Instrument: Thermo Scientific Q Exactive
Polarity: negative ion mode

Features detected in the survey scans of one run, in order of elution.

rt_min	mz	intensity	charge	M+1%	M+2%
2.59	263.130	7.8e5	-	-	-
2.59	461.248	6.4e5	2	64	-
2.59	923.503	2.0e5	1	53	-
2.59	518.287	1.8e5	-	-	-
2.59	473.326	1.5e5	-	-	-
2.59	499.155	1.3e5	-	-	-
2.60	271.119	6.7e5	-	-	-
2.60	142.917	5.2e5	-	-	-
2.60	357.164	2.0e5	-	-	-
2.60	138.019	9.5e5	1	7	-
2.60	183.102	1.5e5	-	-	-
2.60	497.157	1.4e5	-	-	-
2.61	140.919	4.7e5	-	-	-
2.61	343.149	9.4e5	2	40	-
2.61	347.115	7.5e5	2	39	-
2.61	695.238	7.1e5	1	37	12
2.61	167.107	2.8e5	-	-	-
2.61	241.181	1.7e5	-	-	-
2.61	535.304	1.3e5	-	-	-
2.62	209.154	2.5e5	-	-	-
2.62	180.842	2.3e5	-	-	-
2.62	282.096	2.1e5	-	-	-
2.62	250.145	2.0e5	-	-	-
2.62	558.291	1.6e5	-	-	-
2.62	263.165	1.5e5	-	-	-
2.62	259.075	2.8e5	-	-	-
2.62	255.360	1.6e5	-	-	-
2.62	309.243	1.6e5	-	-	-
2.62	187.134	1.5e5	-	-	-
2.62	255.099	1.4e5	-	-	-
2.63	253.144	4.8e5	1	18	-
2.63	443.247	1.9e5	-	-	-
2.63	234.109	1.8e5	-	-	-
2.63	222.023	1.5e5	-	-	-
2.64	222.091	3.1e5	-	-	-
2.64	469.226	2.2e5	1	32	-
2.64	225.062	2.1e5	-	-	-
2.64	164.035	1.9e5	-	-	-
2.64	387.097	1.6e5	-	-	-
2.64	629.526	1.6e5	-	-	-
2.64	745.283	1.3e5	-	-	-
2.64	166.040	7.6e5	-	-	-
2.64	533.288	1.8e5	-	-	-
2.64	364.172	1.6e5	-	-	-
2.64	88.004	1.6e5	-	-	-
2.64	150.009	1.4e5	-	-	-
2.65	445.084	1.3e5	-	-	-
2.65	529.256	7.7e5	1	31	-
2.65	349.167	3.4e5	-	-	-
2.65	283.079	3.3e5	-	-	-
2.65	402.020	1.7e5	-	-	-
2.66	683.582	3.8e5	1	45	-
2.66	289.101	3.3e5	-	-	-
2.66	335.222	3.0e5	-	-	-
2.66	356.157	2.3e5	2	41	-
2.66	107.086	1.4e5	-	-	-
2.66	159.029	6.3e5	-	-	-
2.66	342.141	1.6e5	-	-	-
2.66	365.117	1.5e5	-	-	-
2.67	202.090	9.0e5	-	-	-
2.67	510.252	6.8e5	1	30	-
2.67	260.082	3.3e5	-	-	-
2.67	219.175	2.6e5	-	-	-
2.67	351.164	2.1e5	-	-	-
2.67	389.091	1.7e5	-	-	-
2.67	265.180	3.2e5	-	-	-
2.67	223.076	2.4e5	-	-	-
2.68	311.222	7.2e5	1	22	-
2.68	141.092	4.0e5	-	-	-
2.68	473.042	1.8e5	-	-	-
2.68	349.669	1.3e5	-	-	-
2.68	227.165	2.1e5	-	-	-
2.68	74.990	1.7e5	-	-	-
2.68	157.087	1.6e5	-	-	-
2.68	257.212	1.5e5	-	-	-
2.68	242.176	1.2e5	-	-	-
2.69	329.154	5.7e5	1	26	-
2.69	163.076	4.5e5	-	-	-
2.69	494.257	2.1e5	-	-	-
2.69	367.212	1.3e5	-	-	-
2.69	119.050	3.6e5	-	-	-
2.69	361.180	2.5e5	-	-	-
2.69	389.175	2.2e5	-	-	-
2.69	253.087	1.9e5	-	-	-
2.70	315.075	1.0e6	1	15	-
2.70	510.289	7.5e5	-	-	-
2.70	263.122	3.9e5	-	-	-
2.70	357.149	3.9e5	-	-	-
2.70	344.157	2.9e5	2	33	-
2.70	269.118	2.6e5	-	-	-
2.70	403.190	2.2e5	-	-	-
2.70	178.844	2.2e5	-	-	-
2.70	337.669	2.0e5	-	-	-
2.70	345.185	2.0e5	-	-	-
2.70	283.191	1.9e5	-	-	-
2.70	241.039	1.4e5	-	-	-
2.70	515.266	1.4e5	-	-	-
2.70	229.044	1.2e5	-	-	-
2.70	433.227	9.3e5	1	24	-
2.70	221.154	5.5e5	-	-	-
